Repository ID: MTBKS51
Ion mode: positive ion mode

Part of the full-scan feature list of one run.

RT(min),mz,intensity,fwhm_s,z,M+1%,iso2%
15.90,673.611,4.5e1,8,-,-,-
15.90,672.489,4.4e1,4,-,-,-
15.90,458.354,3.9e1,7,-,-,-
15.90,229.138,3.5e1,8,-,-,-
15.91,642.543,1.1e2,12,-,-,-
15.91,599.498,8.8e1,8,-,-,-
15.91,621.585,8.3e1,8,-,-,-
15.91,467.416,7.8e1,15,-,-,-
15.91,690.649,7.2e1,7,-,-,-
15.91,747.539,4.9e1,9,-,-,-
15.91,380.199,3.4e1,7,-,-,-
15.91,567.540,1.2e2,8,-,-,-
15.91,644.582,1.1e2,7,-,-,-
15.91,451.378,8.7e1,11,-,-,-
15.91,533.346,6.1e1,5,-,-,-
15.91,354.281,5.8e1,6,-,-,-
15.91,341.271,4.5e1,9,-,-,-
15.91,393.307,3.9e1,10,-,-,-
15.92,636.608,1.3e2,42,-,-,-
15.92,479.407,1.1e2,3,-,-,-
15.92,366.308,9.3e1,17,-,-,-
15.92,449.359,8.5e1,6,-,-,-
15.92,483.444,8.3e1,3,-,-,-
15.92,437.352,7.4e1,4,-,-,-
15.92,377.288,6.9e1,5,-,-,-
15.92,407.321,6.8e1,24,-,-,-
15.92,541.426,6.7e1,6,-,-,-
15.92,149.022,5.5e1,62,-,-,-
15.92,569.453,4.7e1,5,-,-,-
15.92,1118.353,3.8e1,4,-,-,-
15.93,445.314,1.3e2,18,-,-,-
15.93,648.612,1.3e2,18,-,-,-
15.93,435.344,9.4e1,4,-,-,-
15.93,439.369,7.6e1,4,-,-,-
15.93,671.580,5.3e1,8,-,-,-
15.93,556.555,5.1e1,7,-,-,-
15.93,617.451,5.1e1,4,-,-,-
15.93,678.221,5.0e1,23,-,-,-
15.93,245.880,3.8e1,4,-,-,-
15.94,577.526,1.3e2,4,-,-,-
15.94,424.355,1.3e2,38,-,-,-
15.94,454.357,1.2e2,5,-,-,-
15.94,610.596,1.1e2,22,-,-,-
15.94,450.384,9.5e1,25,-,-,-
15.94,545.446,9.1e1,4,-,-,-
15.94,433.332,7.0e1,7,-,-,-
15.94,625.506,6.4e1,5,-,-,-
15.94,555.432,6.3e1,7,-,-,-
15.94,367.303,5.9e1,4,-,-,-
15.94,577.384,5.7e1,4,-,-,-
15.94,686.630,5.1e1,4,-,-,-
15.94,672.478,4.8e1,8,-,-,-
15.94,355.282,4.8e1,3,-,-,-
15.94,726.616,4.5e1,4,-,-,-
15.94,467.330,4.1e1,11,-,-,-
15.94,402.287,3.8e1,3,-,-,-
15.95,622.596,1.4e2,17,-,-,-
15.95,600.525,1.3e2,6,-,-,-
15.95,487.360,9.2e1,7,-,-,-
15.95,527.516,7.8e1,14,-,-,-
15.95,613.519,7.5e1,4,-,-,-
15.95,471.346,6.6e1,18,-,-,-
15.95,583.463,5.5e1,13,-,-,-
15.95,394.336,4.9e1,4,-,-,-
15.95,675.628,4.1e1,12,-,-,-
15.96,702.516,1.3e2,6,-,-,-
15.96,529.408,1.2e2,7,-,-,-
15.96,589.526,1.1e2,10,-,-,-
15.96,505.422,9.3e1,8,-,-,-
15.96,541.525,9.0e1,11,-,-,-
15.96,633.580,7.7e1,7,-,-,-
15.96,637.600,7.1e1,3,-,-,-
15.96,528.536,5.5e1,8,-,-,-
15.97,563.503,1.4e2,7,-,-,-
15.97,519.447,1.1e2,75,-,-,-
15.97,512.396,1.1e2,8,-,-,-
15.97,459.342,9.0e1,4,-,-,-
15.97,595.570,8.8e1,4,-,-,-
15.97,477.397,8.5e1,47,-,-,-
15.97,503.413,7.9e1,3,-,-,-
15.97,569.562,7.4e1,10,-,-,-
15.97,462.380,7.2e1,18,-,-,-
15.97,635.603,6.6e1,8,-,-,-
15.97,448.367,6.5e1,8,-,-,-
15.97,500.501,5.6e1,7,-,-,-
15.97,141.985,5.1e1,4,-,-,-
15.97,444.332,4.8e1,8,-,-,-
15.97,145.952,4.7e1,6,-,-,-
15.97,368.298,4.3e1,10,-,-,-
15.97,751.482,4.2e1,4,-,-,-
15.97,430.321,3.3e1,6,-,-,-
15.97,544.456,1.2e2,25,-,-,-
15.97,507.449,1.1e2,6,-,-,-
15.97,559.479,9.9e1,5,-,-,-
15.97,464.403,9.3e1,10,-,-,-
15.97,499.374,8.8e1,10,-,-,-
15.97,674.624,8.6e1,5,-,-,-
15.97,470.447,8.6e1,14,-,-,-
15.97,533.354,8.2e1,5,-,-,-
15.97,481.433,8.1e1,3,-,-,-
15.97,488.382,8.1e1,5,-,-,-
15.97,513.401,7.5e1,9,-,-,-
15.97,627.536,6.9e1,7,-,-,-
15.97,553.399,6.7e1,5,-,-,-
15.97,514.404,5.8e1,6,-,-,-
15.97,663.439,5.2e1,4,-,-,-
15.98,601.513,9.7e1,2,-,-,-
15.98,517.422,9.2e1,9,-,-,-
15.98,453.396,8.1e1,11,-,-,-
15.98,446.335,7.6e1,4,-,-,-
15.98,631.567,7.3e1,8,-,-,-
15.98,363.265,7.3e1,6,-,-,-
15.98,638.529,7.0e1,5,-,-,-
15.98,481.335,4.7e1,4,-,-,-
15.98,715.571,4.3e1,5,-,-,-
15.98,622.261,4.3e1,3,-,-,-
15.99,662.627,1.1e2,6,-,-,-
15.99,507.441,1.1e2,10,-,-,-
15.99,530.434,1.1e2,5,-,-,-
15.99,635.586,9.3e1,5,-,-,-
15.99,449.370,8.0e1,6,-,-,-
15.99,421.337,7.5e1,63,-,-,-
15.99,411.342,6.7e1,7,-,-,-
15.99,649.616,6.5e1,4,-,-,-
15.99,623.263,5.9e1,6,-,-,-
15.99,486.381,5.8e1,8,-,-,-
15.99,383.312,3.6e1,4,-,-,-
16.00,612.505,1.2e2,7,-,-,-
16.00,688.643,6.4e1,10,-,-,-
16.00,377.296,6.4e1,4,-,-,-
16.00,707.462,4.9e1,11,-,-,-
16.00,420.342,3.7e1,15,-,-,-
16.01,603.525,1.1e2,4,-,-,-
16.01,533.465,1.0e2,6,-,-,-
16.01,483.436,9.8e1,3,-,-,-
16.01,464.396,9.3e1,10,-,-,-
16.01,609.575,8.6e1,9,-,-,-
16.01,394.325,6.1e1,6,-,-,-
16.01,659.601,5.6e1,7,-,-,-
16.01,660.453,5.2e1,8,-,-,-
16.01,486.480,4.5e1,6,-,-,-
16.01,718.487,3.3e1,5,-,-,-
16.02,582.560,1.3e2,4,-,-,-
16.02,573.483,9.2e1,8,-,-,-
16.02,569.553,8.9e1,4,-,-,-
16.02,555.542,8.6e1,35,-,-,-
16.02,613.501,8.3e1,9,-,-,-
16.02,676.639,8.3e1,16,-,-,-
16.02,640.537,7.8e1,5,-,-,-
16.02,682.598,5.7e1,4,-,-,-
16.02,352.302,5.3e1,4,-,-,-
16.02,564.400,4.8e1,5,-,-,-
16.02,542.425,1.3e2,8,-,-,-
16.02,535.478,1.3e2,17,-,-,-
16.02,656.546,1.2e2,14,-,-,-
16.02,466.410,1.2e2,7,-,-,-
16.02,575.505,1.1e2,14,-,-,-
16.02,624.608,1.1e2,15,-,-,-
16.02,595.562,9.7e1,7,-,-,-
16.02,487.366,9.2e1,6,-,-,-
16.02,467.408,8.7e1,4,-,-,-
16.02,366.304,8.6e1,5,-,-,-
16.02,698.602,6.7e1,4,-,-,-
16.02,499.488,5.9e1,9,-,-,-
16.02,639.629,4.6e1,11,-,-,-
16.02,442.416,4.5e1,4,-,-,-
16.02,393.307,4.3e1,4,-,-,-
16.02,730.530,4.1e1,5,-,-,-
16.02,195.121,3.4e1,10,-,-,-
16.03,426.378,9.2e1,9,-,-,-
16.03,475.374,7.7e1,7,-,-,-
16.03,678.647,7.2e1,6,-,-,-
16.03,429.305,6.6e1,19,-,-,-
16.03,448.359,6.5e1,3,-,-,-
16.03,555.439,6.4e1,5,-,-,-
16.03,433.337,6.4e1,20,-,-,-
16.03,653.526,5.6e1,4,-,-,-
16.03,409.343,5.5e1,7,-,-,-
16.03,702.654,5.2e1,17,-,-,-
16.03,760.541,4.9e1,10,-,-,-
16.03,688.487,4.9e1,4,-,-,-
16.03,392.302,4.6e1,5,-,-,-
16.04,600.519,1.2e2,4,-,-,-
16.04,396.323,1.2e2,40,-,-,-
16.04,660.601,1.1e2,9,-,-,-
16.04,497.463,9.9e1,14,-,-,-
16.04,439.374,6.6e1,4,-,-,-
16.04,141.981,6.2e1,15,-,-,-
16.04,349.284,4.3e1,7,-,-,-
16.05,410.340,1.4e2,4,-,-,-
16.05,547.470,1.2e2,3,-,-,-
16.05,453.389,1.0e2,7,-,-,-
16.05,452.397,9.7e1,4,-,-,-
16.05,617.546,9.2e1,6,-,-,-
16.05,484.470,9.0e1,9,-,-,-
16.05,502.411,8.1e1,4,-,-,-
16.05,436.369,8.1e1,3,-,-,-
16.05,616.433,7.6e1,12,-,-,-
16.05,489.400,6.7e1,3,-,-,-
16.05,408.353,5.7e1,5,-,-,-
16.05,542.539,5.4e1,5,-,-,-
16.05,671.581,5.2e1,5,-,-,-
16.05,149.020,5.0e1,3,-,-,-
16.05,740.633,4.5e1,5,-,-,-
16.05,405.306,3.8e1,3,-,-,-
16.05,413.261,3.8e1,3,-,-,-
16.05,142.991,3.8e1,14,-,-,-
16.06,561.489,1.2e2,13,-,-,-
16.06,521.460,1.2e2,18,-,-,-
16.06,423.339,1.1e2,28,-,-,-
16.06,455.377,9.9e1,6,-,-,-
16.06,437.352,8.7e1,3,-,-,-
16.06,443.322,8.4e1,26,-,-,-
16.06,707.475,6.9e1,7,-,-,-
16.06,291.246,6.1e1,28,-,-,-
16.06,365.278,5.6e1,25,-,-,-
16.06,457.334,5.3e1,4,-,-,-
16.06,714.651,4.9e1,6,-,-,-
16.07,603.534,1.2e2,16,-,-,-
16.07,607.567,1.2e2,24,-,-,-
16.07,441.356,1.2e2,12,-,-,-
16.07,424.351,1.1e2,9,-,-,-
16.07,391.279,8.9e1,21,-,-,-
16.07,439.367,7.5e1,4,-,-,-
16.07,488.393,7.3e1,9,-,-,-
16.07,726.615,5.5e1,7,-,-,-
16.07,674.467,4.9e1,5,-,-,-
16.07,341.271,3.9e1,6,-,-,-
16.07,697.587,3.8e1,5,-,-,-
16.07,599.495,8.3e1,4,-,-,-
16.07,355.285,6.4e1,6,-,-,-
16.07,465.315,6.3e1,3,-,-,-
16.07,610.488,6.2e1,3,-,-,-
16.07,336.282,4.9e1,4,-,-,-
16.07,665.651,3.7e1,8,-,-,-
16.08,525.489,1.4e2,8,-,-,-
16.08,449.362,9.2e1,8,-,-,-
16.08,597.483,7.5e1,8,-,-,-
16.08,182.961,7.3e1,7,-,-,-
16.08,647.593,6.4e1,4,-,-,-
16.08,394.330,6.3e1,12,-,-,-
16.08,409.339,5.2e1,5,-,-,-
16.08,621.402,4.6e1,8,-,-,-
16.09,445.308,1.4e2,12,-,-,-
16.09,598.503,9.4e1,5,-,-,-
16.09,447.346,9.2e1,30,-,-,-
16.09,527.409,8.6e1,17,-,-,-
16.09,615.460,8.3e1,4,-,-,-
16.09,609.584,7.9e1,4,-,-,-
16.09,475.378,7.4e1,8,-,-,-
16.09,354.284,4.4e1,5,-,-,-
16.10,529.409,1.3e2,6,-,-,-
16.10,539.512,1.2e2,17,-,-,-
16.10,589.517,1.2e2,18,-,-,-
16.10,585.476,1.1e2,5,-,-,-
16.10,685.496,1.1e2,5,-,-,-
16.10,545.449,9.4e1,7,-,-,-
16.10,491.416,8.8e1,13,-,-,-
16.10,686.500,8.4e1,8,-,-,-
16.10,436.362,8.1e1,9,-,-,-
16.10,460.357,5.9e1,5,-,-,-
16.10,354.277,4.9e1,9,-,-,-
16.10,630.452,4.8e1,3,-,-,-
16.10,567.428,4.0e1,5,-,-,-
16.11,702.508,1.1e2,17,-,-,-
16.11,465.396,9.5e1,7,-,-,-
16.11,503.409,8.4e1,7,-,-,-
16.11,674.625,7.6e1,4,-,-,-
16.11,542.544,6.1e1,12,-,-,-
16.11,711.586,4.6e1,6,-,-,-
16.12,584.482,1.3e2,7,-,-,-
16.12,612.513,1.2e2,6,-,-,-
16.12,628.549,1.1e2,7,-,-,-
16.12,505.425,9.9e1,10,-,-,-
16.12,559.460,9.4e1,8,-,-,-
16.12,461.365,7.8e1,8,-,-,-
16.12,363.274,6.3e1,5,-,-,-
16.12,641.535,6.2e1,10,-,-,-
16.12,577.376,4.5e1,2,-,-,-
16.12,389.269,4.2e1,5,-,-,-
16.13,648.602,1.2e2,11,-,-,-
16.13,452.391,1.1e2,8,-,-,-
16.13,650.622,1.0e2,6,-,-,-
16.13,541.523,7.9e1,4,-,-,-
16.13,502.405,7.5e1,12,-,-,-
16.13,617.463,6.0e1,3,-,-,-
16.13,368.294,5.2e1,6,-,-,-
16.13,427.382,4.9e1,2,-,-,-
16.13,788.571,4.9e1,6,-,-,-
16.13,479.407,9.2e1,4,-,-,-
16.13,573.386,8.8e1,5,-,-,-
16.13,459.340,8.5e1,5,-,-,-
16.13,623.596,8.0e1,29,-,-,-
16.13,637.606,6.9e1,5,-,-,-
16.13,920.655,4.1e1,9,-,-,-
16.14,577.521,1.3e2,25,-,-,-
16.14,453.384,9.5e1,18,-,-,-
16.14,599.489,8.2e1,6,-,-,-
16.14,385.288,5.2e1,4,-,-,-
16.14,352.298,5.1e1,6,-,-,-
16.14,412.365,4.9e1,12,-,-,-
16.14,341.268,4.7e1,8,-,-,-
16.14,678.235,4.1e1,4,-,-,-
16.15,438.366,1.2e2,7,-,-,-
16.15,644.578,1.2e2,27,-,-,-
16.15,605.552,1.2e2,18,-,-,-
16.15,610.601,9.7e1,5,-,-,-
16.15,619.562,9.6e1,13,-,-,-
16.15,712.619,6.5e1,5,-,-,-
16.15,652.635,6.2e1,3,-,-,-
16.15,638.521,4.9e1,9,-,-,-
16.15,528.519,4.6e1,9,-,-,-
16.16,487.356,1.1e2,16,-,-,-
16.16,569.557,8.8e1,18,-,-,-
16.16,616.442,8.7e1,4,-,-,-
16.16,688.633,6.3e1,17,-,-,-
16.16,371.271,6.3e1,8,-,-,-
16.16,686.624,6.0e1,7,-,-,-
16.16,704.676,4.1e1,4,-,-,-
16.16,413.267,3.9e1,9,-,-,-
16.17,593.550,1.4e2,11,-,-,-
16.17,567.544,1.3e2,14,-,-,-
16.17,518.442,1.2e2,13,-,-,-
16.17,650.633,9.4e1,4,-,-,-
16.17,443.319,8.8e1,8,-,-,-
16.17,674.611,8.2e1,4,-,-,-
16.17,488.383,7.7e1,6,-,-,-
16.17,672.599,7.6e1,7,-,-,-
16.17,470.444,7.4e1,8,-,-,-
16.17,483.371,5.8e1,5,-,-,-
16.17,474.373,5.7e1,13,-,-,-
16.17,353.279,5.7e1,20,-,-,-
16.17,597.593,3.9e1,5,-,-,-
16.17,358.256,3.5e1,7,-,-,-
16.18,600.519,1.1e2,7,-,-,-
16.18,543.422,9.6e1,9,-,-,-
16.18,670.577,9.6e1,4,-,-,-
16.18,626.545,9.2e1,7,-,-,-
16.18,478.416,9.1e1,7,-,-,-
16.18,647.590,8.0e1,5,-,-,-
16.18,451.371,7.4e1,7,-,-,-
16.18,408.346,6.1e1,7,-,-,-
16.18,393.305,5.6e1,8,-,-,-
16.18,397.322,5.6e1,7,-,-,-
16.18,499.479,5.6e1,5,-,-,-
16.18,665.628,5.0e1,4,-,-,-
16.18,500.498,4.7e1,5,-,-,-
16.18,529.399,1.4e2,6,-,-,-
16.18,662.620,1.0e2,12,-,-,-
16.18,493.431,9.7e1,10,-,-,-
16.18,517.415,8.8e1,10,-,-,-
16.18,668.572,8.3e1,4,-,-,-
16.18,568.444,8.0e1,7,-,-,-
16.18,640.545,7.7e1,5,-,-,-
16.18,273.162,7.4e1,7,-,-,-
16.18,645.578,6.1e1,10,-,-,-
16.18,716.532,5.8e1,4,-,-,-
16.18,682.595,5.5e1,5,-,-,-
16.18,349.277,5.3e1,7,-,-,-
16.18,790.571,5.0e1,6,-,-,-
16.18,368.289,4.8e1,4,-,-,-
16.18,738.634,3.9e1,5,-,-,-
16.18,753.561,3.2e1,5,-,-,-
16.19,658.481,1.4e2,6,-,-,-
16.19,445.307,1.3e2,16,-,-,-
16.19,581.552,1.3e2,7,-,-,-
16.19,503.397,1.0e2,4,-,-,-
16.19,545.449,9.6e1,5,-,-,-
16.19,319.291,8.0e1,4,-,-,-
16.19,447.349,8.0e1,5,-,-,-
16.19,461.359,7.7e1,13,-,-,-
16.19,707.461,6.3e1,4,-,-,-
16.19,663.437,5.1e1,6,-,-,-
16.20,533.460,1.2e2,9,-,-,-
16.20,366.306,1.1e2,13,-,-,-
16.20,509.457,1.1e2,11,-,-,-
16.20,660.610,9.3e1,29,-,-,-
16.20,459.330,8.9e1,3,-,-,-
16.20,391.275,8.7e1,13,-,-,-
16.20,515.405,7.7e1,26,-,-,-
16.20,686.507,7.6e1,3,-,-,-
16.20,408.343,6.7e1,10,-,-,-
16.20,409.343,4.7e1,7,-,-,-
16.20,500.398,4.6e1,4,-,-,-
16.20,691.639,4.3e1,6,-,-,-
16.20,395.330,3.5e1,4,-,-,-
16.20,215.124,3.5e1,7,-,-,-
16.21,621.570,9.8e1,15,-,-,-
16.21,399.292,8.9e1,5,-,-,-
16.21,501.389,8.9e1,14,-,-,-
16.21,519.438,8.5e1,4,-,-,-
16.21,609.585,8.1e1,3,-,-,-
16.21,597.476,7.2e1,9,-,-,-
16.21,746.533,7.1e1,7,-,-,-
16.21,533.348,6.7e1,8,-,-,-
16.21,502.422,6.2e1,4,-,-,-
16.21,690.654,6.1e1,8,-,-,-
16.21,368.295,5.8e1,3,-,-,-
16.21,704.659,5.1e1,6,-,-,-
16.21,322.286,4.5e1,28,-,-,-
